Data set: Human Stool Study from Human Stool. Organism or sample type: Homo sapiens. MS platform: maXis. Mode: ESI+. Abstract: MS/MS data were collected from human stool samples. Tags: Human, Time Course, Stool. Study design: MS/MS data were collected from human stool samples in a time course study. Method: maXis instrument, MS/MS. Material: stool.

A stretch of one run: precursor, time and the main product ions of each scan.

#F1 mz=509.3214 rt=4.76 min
mz	Intensity
101.0639	0.135
120.0837	0.460
129.1059	0.144
133.0900	1.000
143.1185	0.150
146.0932	0.145
168.1082	0.172
177.1164	0.317
180.1056	0.465
181.1034	0.167
201.1272	0.146
216.1391	0.238
218.1003	0.151
229.1234	0.144
229.1602	0.355
233.0770	0.129
239.1481	0.155
261.1688	0.146
263.1471	0.141
316.1643	0.161
414.3553	0.163
506.2773	0.130

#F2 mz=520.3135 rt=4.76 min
mz	Intensity
120.0855	0.115
133.0906	0.260
136.0797	0.095
177.1173	0.164
178.1012	0.150
180.1066	1.000
196.1116	0.444
200.0561	0.142
217.1115	0.105
218.0643	0.361
305.1697	0.098
349.1946	0.134
391.2106	0.102
393.2207	0.168
394.2291	0.106
405.2184	0.109
437.2492	0.279
481.2764	0.185
486.2831	0.132
487.2870	0.100
493.2747	0.194
518.3254	0.100

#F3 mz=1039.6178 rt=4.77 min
mz	Intensity
133.0916	0.029
156.0806	0.038
166.0922	0.028
173.0834	0.025
177.1191	0.053
179.1268	0.025
180.1062	0.026
186.0780	0.023
204.0896	0.021
210.1157	0.029
213.1220	0.026
227.1147	0.026
275.0704	0.021
276.1144	0.027
363.1790	0.024
370.1311	0.023
376.1063	0.024
441.1426	0.021
494.1943	0.025
558.2040	0.023
705.2778	0.021
1039.6178	1.000

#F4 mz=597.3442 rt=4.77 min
mz	Intensity
133.0889	0.050
166.0908	0.048
180.1059	0.192
181.1110	0.026
214.0709	0.045
263.1457	0.026
274.0925	0.051
292.1045	1.000
293.1065	0.128
294.1014	0.044
305.1592	0.027
305.1956	0.049
345.1917	0.239
346.1931	0.066
437.2496	0.031
442.2433	0.027
470.2791	0.144
471.2860	0.048
472.2589	0.347
473.2618	0.133
474.2606	0.031
597.3474	0.356

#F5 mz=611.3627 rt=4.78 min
mz	Intensity
166.0906	0.109
180.1068	0.080
343.1764	0.334
344.1823	0.395
345.1917	1.000
346.1945	0.232
347.1987	0.032
466.2476	0.049
468.2611	0.092
469.2690	0.071
470.2788	0.758
471.2817	0.241
472.2825	0.042
484.2567	0.046
485.2655	0.036
486.2748	0.682
487.2780	0.253
488.2789	0.046
591.3362	0.049
608.3357	0.052
609.3452	0.185
611.3619	0.853

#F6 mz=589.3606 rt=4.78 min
mz	Intensity
111.0484	0.201
113.0633	0.252
133.0897	1.000
136.0799	0.295
137.0628	0.173
150.0618	0.172
155.0749	0.236
175.1050	0.182
177.1163	0.314
180.1065	0.911
181.1102	0.147
195.1253	0.193
201.1569	0.148
209.0897	0.177
211.1552	0.162
243.1299	0.269
283.1865	0.155
286.1203	0.156
305.1936	0.471
586.8172	0.238
587.3001	0.213
587.3469	0.241

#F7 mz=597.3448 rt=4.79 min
mz	Intensity
120.0835	0.036
133.0892	0.068
157.1000	0.030
166.0898	0.041
177.1172	0.065
180.1074	0.165
201.0591	0.032
263.1488	0.047
274.0939	0.057
292.1042	1.000
292.1452	0.042
293.1078	0.137
294.1014	0.080
305.1668	0.031
305.1929	0.041
345.1904	0.092
470.1951	0.051
470.2804	0.111
471.1895	0.036
472.2587	0.172
473.2635	0.050
597.3467	0.185

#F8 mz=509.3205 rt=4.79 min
mz	Intensity
120.0832	0.543
126.0946	0.321
133.0884	0.322
147.0452	0.226
165.0597	0.198
171.1162	0.235
180.1065	1.000
181.1117	0.202
183.1139	0.385
186.0977	0.232
194.1202	0.205
208.1029	0.220
217.1383	0.197
229.1302	0.190
229.1613	0.193
250.0903	0.210
297.1435	0.193
361.1921	0.194
386.1347	0.217
414.3493	0.260
506.2681	0.245
507.3132	0.190

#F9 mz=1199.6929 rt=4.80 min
mz	Intensity
95.0487	0.040
126.0625	0.044
133.0879	0.103
144.0663	0.044
155.0753	0.101
156.0790	0.038
173.0846	0.041
177.1199	0.047
178.1230	0.036
180.1098	0.039
191.1002	0.039
199.1042	0.033
204.0907	0.042
205.1165	0.040
242.1566	0.040
257.1106	0.034
276.1131	0.081
299.1268	0.033
305.1906	0.058
376.2038	0.043
775.3182	0.036
1199.6959	1.000

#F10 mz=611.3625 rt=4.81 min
mz	Intensity
124.0787	0.024
126.0943	0.026
142.0898	0.048
166.0905	0.066
180.1056	0.082
316.1825	0.025
343.1737	0.116
344.1819	0.163
345.1904	0.770
346.1947	0.164
347.1968	0.024
468.2581	0.026
470.2794	0.826
471.2812	0.269
472.2849	0.052
486.2743	0.647
487.2765	0.173
488.2780	0.039
593.3470	0.026
608.8308	0.026
609.3416	0.096
611.3610	1.000

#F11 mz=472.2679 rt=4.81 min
mz	Intensity
120.0858	0.042
126.0937	0.031
152.0733	0.030
168.0822	0.049
180.1071	0.086
182.0985	0.036
207.0877	0.038
215.1472	0.035
229.1554	0.042
273.1432	0.032
288.1648	0.050
301.1740	0.106
302.1768	0.042
303.1840	0.042
329.1670	0.032
345.1892	0.097
346.1870	0.046
347.1812	1.000
348.1840	0.212
349.1837	0.039
454.2625	0.030
472.2704	0.223

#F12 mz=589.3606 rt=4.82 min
mz	Intensity
111.0467	0.325
126.0961	0.377
133.0914	0.754
155.0747	0.720
166.0895	0.406
171.1150	0.379
177.1113	0.388
180.1069	0.675
183.1555	0.307
185.1763	0.345
187.1465	0.291
195.1286	0.281
211.1486	0.375
239.1590	0.460
243.1324	0.366
247.1133	0.370
249.1288	0.311
273.0890	0.287
275.1406	0.289
297.1553	1.000
298.1508	0.276
299.1545	0.478

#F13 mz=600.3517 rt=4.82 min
mz	Intensity
130.0878	0.269
133.0892	0.511
159.0968	0.299
164.0783	0.322
168.1055	0.271
180.1071	1.000
229.1617	0.393
276.1397	0.513
277.1438	0.337
293.1098	0.292
299.0955	0.337
305.1634	0.323
306.1535	0.302
345.1894	0.657
393.2196	0.299
437.2505	0.480
439.2432	0.271
471.2822	0.272
472.2625	0.535
481.2800	0.550
597.3451	0.263
598.3494	0.415

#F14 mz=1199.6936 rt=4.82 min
mz	Intensity
111.0471	0.079
127.0425	0.060
133.0880	0.095
141.0619	0.059
144.0622	0.059
155.0743	0.213
159.0658	0.067
173.0847	0.071
177.1140	0.066
180.1049	0.077
191.0902	0.094
205.1163	0.074
213.1304	0.060
217.1142	0.060
233.1482	0.105
257.1600	0.073
287.1642	0.073
320.1559	0.074
331.1389	0.060
375.2109	0.066
401.1318	0.059
1199.6996	1.000

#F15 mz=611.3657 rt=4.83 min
mz	Intensity
124.0798	0.039
126.0963	0.023
142.0901	0.065
166.0912	0.082
180.1071	0.048
303.1791	0.026
327.1802	0.020
343.1778	0.021
344.1825	0.041
345.1925	0.983
346.1950	0.204
347.1973	0.027
468.2615	0.023
470.2803	1.000
471.2833	0.307
472.2852	0.057
486.2764	0.667
487.2790	0.201
488.2792	0.032
593.3504	0.024
609.3466	0.025
611.3643	0.906

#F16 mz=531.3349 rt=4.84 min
mz	Intensity
101.0617	0.276
114.0736	0.246
120.0826	0.352
124.0767	0.269
133.0914	0.473
168.1030	0.367
173.0604	0.332
175.0867	0.276
177.1170	0.500
180.1066	1.000
181.1073	0.300
189.0428	0.252
210.1301	0.438
216.1058	0.323
239.1511	0.258
240.1373	0.305
267.1296	0.263
291.1617	0.296
302.1614	0.263
303.1677	0.380
390.1971	0.259
528.3047	0.281

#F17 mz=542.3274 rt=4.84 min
mz	Intensity
120.0826	0.180
129.1049	0.199
133.0696	0.224
133.0896	0.317
136.0798	0.187
166.0897	0.323
168.1071	0.223
177.1158	0.296
180.1071	1.000
187.1079	0.203
199.1495	0.214
201.1261	0.220
222.1127	0.184
229.1592	0.228
235.1156	0.185
239.1077	0.414
254.1201	0.229
346.1555	0.182
393.2224	0.220
405.1871	0.177
417.2168	0.269
540.2486	0.190

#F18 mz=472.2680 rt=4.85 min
mz	Intensity
133.0688	0.131
133.0850	0.137
136.0867	0.111
138.0936	0.136
164.0853	0.434
168.0792	0.178
168.1043	0.183
169.1030	0.114
170.0993	0.145
173.1270	0.113
180.1076	0.407
182.0964	1.000
267.1230	0.123
301.1732	0.133
345.1900	0.165
347.1809	0.578
348.1805	0.109
350.1151	0.119
430.2282	0.123
469.2976	0.198
470.2979	0.119
472.2658	0.321

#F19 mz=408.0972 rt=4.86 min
mz	Intensity
120.0839	0.021
156.0810	0.017
180.1050	0.020
206.0917	0.019
230.0411	0.020
240.0727	0.021
242.0477	0.017
258.0391	0.223
259.0424	0.085
260.0369	0.133
286.0349	1.000
287.0382	0.149
288.0311	0.286
289.0342	0.038
304.0472	0.375
305.0478	0.057
306.0448	0.077
314.0655	0.024
362.0547	0.049
364.0518	0.017
365.1936	0.019
406.2488	0.027

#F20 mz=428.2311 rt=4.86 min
mz	Intensity
120.0852	0.469
133.1019	0.080
138.0598	0.133
166.0896	0.156
167.0975	0.186
168.1062	0.210
171.1156	0.089
180.1079	0.265
199.1116	0.111
217.1014	0.083
233.1723	0.216
242.1352	0.159
243.1205	1.000
244.1212	0.120
258.1220	0.090
285.1268	0.151
303.1432	0.824
304.1445	0.187
305.1561	0.080
350.1962	0.283
351.2009	0.108
368.2064	0.431

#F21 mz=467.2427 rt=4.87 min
mz	Intensity
130.0697	0.140
132.0847	0.096
144.0844	0.145
150.0597	1.000
151.0619	0.076
152.0742	0.201
157.0789	0.080
159.0958	0.233
180.1063	0.203
184.0796	0.092
185.0755	0.115
263.1248	0.160
281.1369	0.436
282.1396	0.111
290.1389	0.083
301.1639	0.216
302.1714	0.075
318.1865	0.207
320.1201	0.077
343.1762	0.093
344.1836	0.250
345.1892	0.132

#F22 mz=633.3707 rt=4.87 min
mz	Intensity
133.0900	0.118
151.1004	0.056
168.1056	0.064
177.1184	0.059
180.1075	0.204
181.0513	0.051
201.1274	0.050
221.1431	0.050
229.1645	0.049
245.1651	0.053
305.1917	0.090
341.1553	0.049
343.1780	1.000
344.1821	0.314
437.2600	0.061
481.2813	0.053
510.2300	0.118
630.3499	0.132
630.8519	0.155
631.2207	0.056
631.3471	0.132
631.8657	0.051

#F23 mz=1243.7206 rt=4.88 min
mz	Intensity
133.0869	0.083
141.0546	0.062
155.0744	0.109
159.0681	0.060
173.0854	0.058
175.1002	0.050
177.0819	0.040
178.1214	0.036
199.0962	0.064
203.1011	0.040
204.0857	0.043
207.0907	0.043
217.1168	0.038
261.1061	0.044
263.1511	0.035
317.1760	0.038
417.2061	0.036
429.0899	0.041
435.1310	0.036
450.2307	0.037
490.2225	0.041
1243.7236	1.000

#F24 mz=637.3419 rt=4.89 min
mz	Intensity
126.0955	0.021
133.0890	0.020
166.0910	0.015
180.1073	0.041
272.1566	0.020
285.1662	0.016
329.1567	0.016
343.1753	0.650
344.1832	1.000
345.1847	0.236
346.1903	0.024
466.2499	0.015
468.2616	0.042
469.2711	0.173
470.2760	0.052
510.2390	0.019
511.2391	0.028
512.2565	0.142
513.2570	0.042
634.3637	0.016
635.3246	0.056
637.3418	0.346

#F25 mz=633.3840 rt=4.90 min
mz	Intensity
120.0862	0.014
133.0892	0.060
155.0757	0.020
177.1176	0.018
180.1054	0.035
199.0996	0.017
271.1504	0.024
285.1685	0.016
287.1557	0.014
329.1561	0.031
343.1755	0.658
344.1835	1.000
345.1849	0.028
396.2397	0.014
467.2550	0.013
468.2600	0.046
469.2715	0.210
494.2371	0.013
510.2415	0.016
511.2473	0.013
512.2548	0.171
631.3511	0.017

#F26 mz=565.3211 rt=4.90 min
mz	Intensity
120.0861	0.075
129.1060	0.088
159.0958	0.075
166.0922	0.067
180.1065	0.389
227.1603	0.082
262.0933	0.824
263.0960	0.128
270.1300	0.073
271.1510	0.608
272.1589	1.000
273.1633	0.188
281.1357	0.065
345.1926	0.246
346.1962	0.076
379.1868	0.072
397.2463	0.150
439.1967	0.156
440.2277	0.273
442.2475	0.353
470.2767	0.169
565.3173	0.346

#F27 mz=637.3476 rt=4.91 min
mz	Intensity
271.1519	0.031
285.1674	0.014
329.1596	0.016
343.1773	0.627
344.1865	1.000
344.7924	0.019
345.1874	0.343
346.1901	0.042
468.2642	0.034
469.2728	0.284
470.2757	0.090
471.2784	0.015
512.2562	0.183
513.2592	0.061
514.2598	0.010
637.3462	0.469

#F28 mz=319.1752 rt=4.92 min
mz	Intensity
108.0488	0.154
124.0795	0.206
126.0943	0.271
136.0802	0.236
164.0748	0.293
166.0880	0.136
168.0688	0.188
180.1072	0.162
198.1206	0.240
211.1270	0.344
212.1328	0.150
225.1439	0.130
226.1491	0.153
269.1351	0.285
270.1439	0.263
271.1519	0.599
272.1568	0.141
283.1533	0.290
284.1614	0.344
285.1672	1.000
286.1746	0.206
299.1833	0.250

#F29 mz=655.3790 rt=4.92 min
mz	Intensity
120.0869	0.140
133.0894	0.235
177.1152	0.134
180.1060	0.573
194.1208	0.104
215.1435	0.135
229.1645	0.118
287.1500	0.104
305.1681	0.157
305.1920	0.138
343.1739	0.139
344.1801	0.173
349.1932	0.118
393.2231	0.204
437.2428	0.220
510.2395	0.112
550.3102	0.121
652.3604	0.412
652.8640	0.375
653.3063	0.126
653.3707	0.317
655.3810	1.000

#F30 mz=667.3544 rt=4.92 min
mz	Intensity
120.0861	0.281
133.0889	0.276
136.0811	0.232
180.1075	0.652
201.1296	0.284
215.1449	0.521
309.1872	0.220
334.1476	0.192
342.2150	0.386
343.1798	0.241
347.1613	0.256
361.1571	0.178
373.1859	0.189
438.2189	0.237
466.2497	0.944
467.2578	1.000
468.2572	0.460
499.2778	0.182
635.3246	0.545
636.3253	0.220
665.3185	0.217
667.3534	0.209

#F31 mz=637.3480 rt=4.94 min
mz	Intensity
271.1517	0.030
285.1679	0.011
329.1595	0.015
343.1776	0.481
344.1864	1.000
344.7923	0.013
345.1878	0.267
346.1907	0.034
468.2637	0.023
469.2725	0.178
470.2759	0.065
471.2790	0.012
512.2560	0.135
513.2595	0.050
514.2612	0.012
637.3459	0.390

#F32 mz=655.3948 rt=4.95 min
mz	Intensity
111.0472	0.184
133.0901	1.000
134.0946	0.143
137.0639	0.270
153.0618	0.198
155.0756	0.299
168.1056	0.161
177.1183	0.242
180.1087	0.514
239.1528	0.242
283.1942	0.161
287.1593	0.149
303.1761	0.150
309.1977	0.148
344.1813	0.401
466.2355	0.159
467.2588	0.154
510.2402	0.154
637.3418	0.149
652.3586	0.162
653.3534	0.251
653.3613	0.174

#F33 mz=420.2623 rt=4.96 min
mz	Intensity
107.0534	0.120
108.0550	0.067
126.0945	0.043
130.0681	0.043
131.0729	0.050
161.1246	0.049
162.1342	0.087
168.1066	0.132
174.1327	0.403
175.1353	0.067
180.1064	0.072
188.0758	0.061
189.0798	0.066
216.1448	0.091
234.1557	1.000
235.1587	0.142
251.1813	0.075
294.1228	0.046
295.1198	0.083
295.1728	0.134
359.2432	0.097
420.2569	0.049

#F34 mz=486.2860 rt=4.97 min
mz	Intensity
110.0749	0.017
126.0955	0.014
164.0843	0.018
166.0921	0.014
168.1064	0.013
178.1036	0.043
180.1062	0.030
182.0956	0.044
196.1146	0.130
287.1565	0.022
304.1267	0.017
343.1879	0.117
344.1893	0.023
345.1550	0.040
349.1482	0.017
359.2055	0.029
360.1967	0.022
361.1984	1.000
362.2009	0.213
363.2029	0.032
484.2958	0.016
486.2874	0.246

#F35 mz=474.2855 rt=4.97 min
mz	Intensity
108.0825	0.014
136.0905	0.165
137.0922	0.017
150.0952	0.011
166.0904	0.013
168.1063	0.041
170.0968	0.066
180.1058	0.086
182.0975	1.000
183.0997	0.123
184.1063	0.025
293.1964	0.017
346.1390	0.019
347.1449	0.017
347.1787	0.022
430.1620	0.012
474.2856	0.124

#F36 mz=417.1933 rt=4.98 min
mz	Intensity
107.0531	0.471
108.0557	0.058
130.0687	0.378
144.0831	0.067
146.0638	0.171
159.0935	0.073
168.1053	0.075
174.1324	0.154
180.1084	0.126
188.0757	1.000
189.0778	0.182
205.1027	0.054
206.1100	0.058
216.1429	0.070
234.0984	0.151
234.1550	0.391
248.1169	0.057
293.1956	0.048
294.1208	0.366
295.1245	0.098
295.1688	0.073
359.2410	0.053

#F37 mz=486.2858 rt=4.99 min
mz	Intensity
110.0751	0.021
126.0961	0.031
133.0691	0.026
156.0809	0.023
166.0900	0.024
178.1007	0.048
180.1063	0.071
182.0972	0.054
196.1132	0.110
301.1750	0.024
302.1816	0.023
343.1849	0.094
344.1893	0.031
345.1564	0.053
359.2070	0.354
360.2063	0.088
361.1985	1.000
362.2014	0.242
363.2020	0.037
468.2807	0.022
484.2942	0.082
486.2844	0.210

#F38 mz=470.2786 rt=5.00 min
mz	Intensity
110.0740	0.031
126.0951	0.066
136.0893	0.053
152.0739	0.056
156.0802	0.104
166.0902	0.189
167.0938	0.049
178.0911	0.052
180.1064	0.159
181.1079	0.030
182.0972	0.189
272.1589	0.039
285.1667	0.115
303.1772	0.028
327.1770	0.041
344.1816	0.053
345.1908	1.000
346.1357	0.031
346.1940	0.205
347.1885	0.052
468.3194	0.028
470.2790	0.471

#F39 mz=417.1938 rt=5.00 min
mz	Intensity
107.0526	0.796
120.0863	0.149
130.0686	0.366
131.0732	0.163
138.0937	0.188
146.0639	0.208
159.0957	0.160
166.0908	0.316
168.1046	0.224
174.1325	0.151
180.1064	0.548
188.0759	1.000
189.0813	0.200
216.1096	0.148
234.1550	0.492
258.1170	0.183
272.1333	0.460
273.1381	0.155
275.1461	0.174
291.1766	0.157
294.1201	0.339
295.1258	0.142

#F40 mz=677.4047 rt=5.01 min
mz	Intensity
113.0626	0.208
131.0724	0.245
133.0698	0.273
133.0896	1.000
137.0626	0.319
155.0760	0.341
156.0763	0.208
177.1145	0.844
180.1048	0.791
199.1011	0.267
287.1519	0.320
290.1461	0.260
303.1816	0.245
333.1423	0.208
343.1688	0.237
347.1656	0.230
375.2089	0.304
428.2126	0.215
474.3755	0.280
674.3598	0.296
674.8958	0.249
675.3600	0.304

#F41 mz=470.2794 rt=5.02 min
mz	Intensity
110.0750	0.094
124.0771	0.028
126.0969	0.082
152.0749	0.038
156.0813	0.119
166.0913	0.198
178.0906	0.042
180.1052	0.101
181.1061	0.028
182.0949	0.055
272.1568	0.040
285.1681	0.109
327.1815	0.028
344.1831	0.178
345.1907	1.000
346.1389	0.078
346.1948	0.239
347.1446	0.030
347.1908	0.035
468.2654	0.029
468.3179	0.041
470.2785	0.355

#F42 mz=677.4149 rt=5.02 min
mz	Intensity
111.0509	0.173
120.0868	0.244
131.0720	0.174
133.0891	1.000
137.0615	0.170
155.0749	0.263
166.0915	0.198
168.1044	0.156
177.1179	0.306
180.1063	0.485
181.0898	0.142
195.1257	0.204
197.1346	0.209
235.1111	0.151
239.1527	0.175
269.1388	0.153
302.1518	0.142
303.1454	0.146
431.1974	0.146
674.3827	0.152
674.8742	0.171
675.3947	0.172

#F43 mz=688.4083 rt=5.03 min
mz	Intensity
133.0888	0.699
136.0797	0.421
155.0769	0.462
163.0437	0.455
180.1058	1.000
217.1227	0.492
261.1377	0.497
261.1626	0.715
263.1107	0.349
293.1932	0.478
303.1785	0.359
305.1678	0.414
343.1642	0.340
349.1950	0.370
374.2533	0.340
393.2168	0.844
415.2086	0.368
437.2506	0.349
481.2765	0.536
482.2837	0.411
525.3022	0.531
686.3080	0.365

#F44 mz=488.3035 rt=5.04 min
mz	Intensity
110.0752	0.054
160.0913	0.014
166.1014	0.011
168.1073	0.022
178.1032	0.249
179.1058	0.028
180.1072	0.039
184.1137	0.062
196.1145	1.000
197.1171	0.106
198.1185	0.013
361.1978	0.013
474.3768	0.012
488.3030	0.184

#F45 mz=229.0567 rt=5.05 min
mz	Intensity
103.0556	0.030
115.0582	0.029
127.0574	0.121
128.0657	0.475
129.0726	0.194
131.0534	0.166
139.0594	0.196
140.0603	0.051
145.0669	0.100
155.0630	0.126
157.0695	1.000
158.0736	0.222
165.0771	0.024
168.0626	0.094
173.0655	0.081
183.0484	0.048
184.0561	0.101
185.0658	0.427
186.0681	0.024
195.0592	0.044
200.0496	0.028
229.0568	0.199

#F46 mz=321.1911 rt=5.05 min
mz	Intensity
108.0843	0.611
109.0884	0.070
122.1024	0.055
126.0958	0.165
134.1004	0.109
136.0797	0.647
137.0826	0.061
150.0958	1.000
151.0986	0.088
168.1069	0.686
169.1120	0.088
178.0918	0.346
179.0968	0.091
180.1065	0.066
194.1235	0.102
196.1026	0.226
197.1085	0.035
233.1716	0.174
261.1679	0.087
275.1834	0.114
276.1869	0.031
285.1703	0.061

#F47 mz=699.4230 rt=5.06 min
mz	Intensity
111.0490	0.313
123.0509	0.202
133.0909	1.000
155.0748	0.253
166.0670	0.236
168.1078	0.366
177.1167	0.818
178.0918	0.219
180.1092	0.454
221.1412	0.247
256.1230	0.204
287.1574	0.201
303.1809	0.204
321.1924	0.296
330.1534	0.217
381.2184	0.414
383.2129	0.211
541.3447	0.207
696.9064	0.233
697.3371	0.218
697.3750	0.284
697.3840	0.219

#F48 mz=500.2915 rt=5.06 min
mz	Intensity
110.0722	0.163
120.0840	0.229
133.0688	0.202
146.0658	0.178
165.0683	0.170
166.0917	0.164
168.1076	0.293
180.1073	0.518
182.0953	0.147
187.0902	0.181
205.0990	0.161
221.1229	0.149
248.0938	0.154
260.1363	0.490
343.1785	0.206
344.1881	0.151
347.1328	0.145
357.1948	0.443
374.1219	0.134
375.2015	1.000
376.2059	0.254
500.2925	0.569

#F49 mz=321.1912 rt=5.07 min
mz	Intensity
108.0846	0.943
109.0877	0.061
122.1003	0.038
126.0954	0.206
134.0992	0.096
136.0798	0.814
137.0838	0.074
150.0959	1.000
151.0997	0.103
168.1068	0.677
169.1104	0.051
178.0913	0.344
179.0955	0.039
180.1067	0.031
194.1221	0.072
195.1243	0.034
196.1021	0.249
197.1062	0.032
233.1709	0.082
261.1686	0.043
275.1842	0.084
303.1773	0.049

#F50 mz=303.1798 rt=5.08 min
mz	Intensity
103.0594	0.077
108.0849	0.312
119.0856	0.080
120.0867	0.163
121.0878	0.172
122.0637	0.112
122.0991	0.111
123.0467	0.063
124.0780	0.202
136.0788	0.101
138.0943	0.216
150.0992	0.132
162.0964	0.178
165.0577	0.065
166.0934	0.100
180.1064	1.000
181.1101	0.120
186.0959	0.072
195.0856	0.073
197.1365	0.067
237.1039	0.082
245.1725	0.102

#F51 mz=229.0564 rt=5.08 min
mz	Intensity
115.0596	0.088
127.0579	0.089
128.0657	0.351
129.0733	0.230
131.0544	0.111
139.0578	0.248
145.1051	0.073
155.0666	0.150
157.0690	1.000
158.0753	0.076
165.0728	0.064
168.0622	0.134
169.0851	0.061
173.0643	0.068
180.0840	0.061
182.1011	0.160
184.0547	0.139
185.0637	0.283
186.0654	0.088
195.0630	0.074
199.0944	0.057
229.0562	0.182

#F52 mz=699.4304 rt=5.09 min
mz	Intensity
133.0899	1.000
153.0604	0.261
166.0953	0.263
168.1079	0.537
177.1151	0.620
180.1074	0.870
196.1021	0.259
231.1115	0.248
233.1776	0.263
275.1864	0.294
284.1479	0.316
293.1882	0.302
294.1062	0.254
299.1753	0.265
303.1758	0.386
305.1967	0.257
377.1649	0.311
381.2050	0.281
396.1573	0.417
696.3795	0.250
696.8635	0.340
697.3171	0.311

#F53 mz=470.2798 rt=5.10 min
mz	Intensity
110.0737	0.013
124.0800	0.013
126.0945	0.058
166.0910	0.109
167.0938	0.015
178.0927	0.023
180.1064	0.063
194.0853	0.023
199.1869	0.010
271.1504	0.015
272.1602	0.038
285.1685	0.042
286.1719	0.017
303.1787	0.024
327.1814	0.012
344.1843	0.066
345.1918	1.000
346.1392	0.010
346.1943	0.189
347.1958	0.023
470.2794	0.439

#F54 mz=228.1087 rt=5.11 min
mz	Intensity
92.0592	0.156
115.0560	0.198
127.0606	0.272
128.0652	0.714
129.0714	0.259
131.0516	0.257
135.0307	0.163
139.0574	0.541
145.1059	0.180
148.0869	0.154
155.0514	0.220
157.0680	1.000
158.0728	0.536
171.0732	0.213
180.0837	0.257
182.0998	0.218
184.0594	0.160
185.0650	0.424
189.1329	0.154
196.0665	0.160
197.0432	0.165
213.1963	0.160

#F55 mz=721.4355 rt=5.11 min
mz	Intensity
116.0753	0.273
129.1064	0.329
133.0903	1.000
137.0648	0.356
153.0575	0.289
155.0750	0.417
173.0875	0.331
177.1163	0.867
180.1056	0.752
199.1033	0.298
201.1249	0.365
287.1534	0.287
288.1421	0.404
305.1595	0.861
327.1619	0.294
343.1829	0.273
349.1910	0.275
357.1796	0.331
473.2378	0.463
530.2775	0.306
718.4066	0.313
719.3790	0.269

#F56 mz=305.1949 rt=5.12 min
mz	Intensity
95.0905	0.076
108.0844	0.303
120.0849	0.151
121.0906	0.163
122.0635	0.096
124.0787	0.258
136.0780	0.089
138.0965	0.175
152.0730	0.243
162.0972	0.099
164.0710	0.118
166.0954	0.148
167.0842	0.090
175.0869	0.081
180.1065	1.000
181.1082	0.200
194.0864	0.255
211.1319	0.137
212.1348	0.086
217.1723	0.078
225.1481	0.096
285.1667	0.147

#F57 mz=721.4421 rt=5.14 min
mz	Intensity
131.0730	0.173
133.0674	0.186
133.0909	0.644
136.0803	0.303
152.0738	0.323
155.0741	0.299
156.0815	0.184
159.0983	0.247
168.1062	0.303
177.1172	0.324
180.1061	0.573
195.1268	0.278
200.1078	0.174
245.1371	0.228
290.1147	0.231
305.1586	1.000
306.1626	0.385
440.1796	0.449
441.1853	0.260
442.2408	0.218
718.3646	0.321
719.3915	0.237

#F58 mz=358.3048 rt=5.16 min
mz	Intensity
120.0842	0.072
139.0416	0.035
141.1041	0.037
145.1029	0.035
151.0575	0.035
167.1114	0.038
170.1599	0.057
180.1070	0.042
182.1171	0.036
188.1670	0.191
207.1167	0.039
216.2025	0.096
219.0864	0.044
228.1164	0.041
239.1947	0.035
242.0936	0.040
254.1014	0.038
259.1622	0.036
295.0794	0.048
305.1629	0.050
340.1439	0.038
358.3041	1.000

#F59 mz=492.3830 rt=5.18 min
mz	Intensity
110.0755	0.029
120.0841	0.038
121.0889	0.025
128.0745	0.118
133.0673	0.021
166.0899	0.022
168.1063	0.033
180.1067	0.078
183.1562	0.019
184.0775	0.069
185.0966	0.020
196.1143	0.045
197.1148	0.040
245.1912	0.022
247.1504	0.019
281.2362	0.032
299.2437	0.054
347.1696	0.022
474.3719	1.000
475.3748	0.284
476.3785	0.071
490.2946	0.020

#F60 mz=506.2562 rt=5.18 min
mz	Intensity
120.0832	0.065
150.0921	0.059
156.0633	0.185
168.1055	0.097
180.1064	0.758
181.1125	0.072
202.0704	1.000
203.0749	0.122
204.0668	0.106
210.1292	0.109
211.1315	0.169
212.1380	0.065
217.0744	0.061
217.1061	0.060
238.1367	0.056
293.1888	0.073
302.1713	0.059
304.1415	0.057
337.1534	0.068
353.1378	0.056
364.1517	0.061
381.1524	0.111

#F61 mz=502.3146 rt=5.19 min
mz	Intensity
126.0969	0.106
150.0611	0.085
156.0649	0.088
166.0918	0.086
180.1076	0.439
181.1101	0.093
192.1169	0.160
199.1194	0.105
202.0689	0.274
206.0889	0.093
209.1087	0.079
210.1292	1.000
211.1299	0.136
257.0850	0.076
259.1523	0.084
305.1913	0.076
335.1490	0.082
357.1530	0.090
361.1460	0.078
375.2072	0.207
500.2900	0.100
502.3181	0.076

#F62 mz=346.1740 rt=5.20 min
mz	Intensity
103.0434	0.213
141.0751	0.277
144.0846	0.233
153.0753	0.276
156.0823	0.625
168.0831	0.260
170.0997	0.193
181.1088	0.207
182.1012	0.217
186.0955	0.363
194.1017	0.258
196.1154	0.281
226.1267	0.274
240.1452	0.248
256.1399	1.000
268.1399	0.378
269.1407	0.233
282.1558	0.296
286.1501	0.839
292.1387	0.290
298.1473	0.189
344.3240	0.721

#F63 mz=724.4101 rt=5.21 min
mz	Intensity
126.0953	0.032
168.1070	0.059
180.1053	0.120
181.1091	0.040
241.1261	0.027
259.1862	0.028
307.1404	0.033
309.1494	0.036
329.1901	0.028
369.1513	0.030
419.2057	0.034
472.2256	0.041
473.2331	0.095
474.2357	0.291
475.2403	0.059
599.3254	0.673
600.3312	0.330
601.3333	0.039
721.9136	0.026
722.3861	0.054
722.9073	0.037
724.4135	1.000
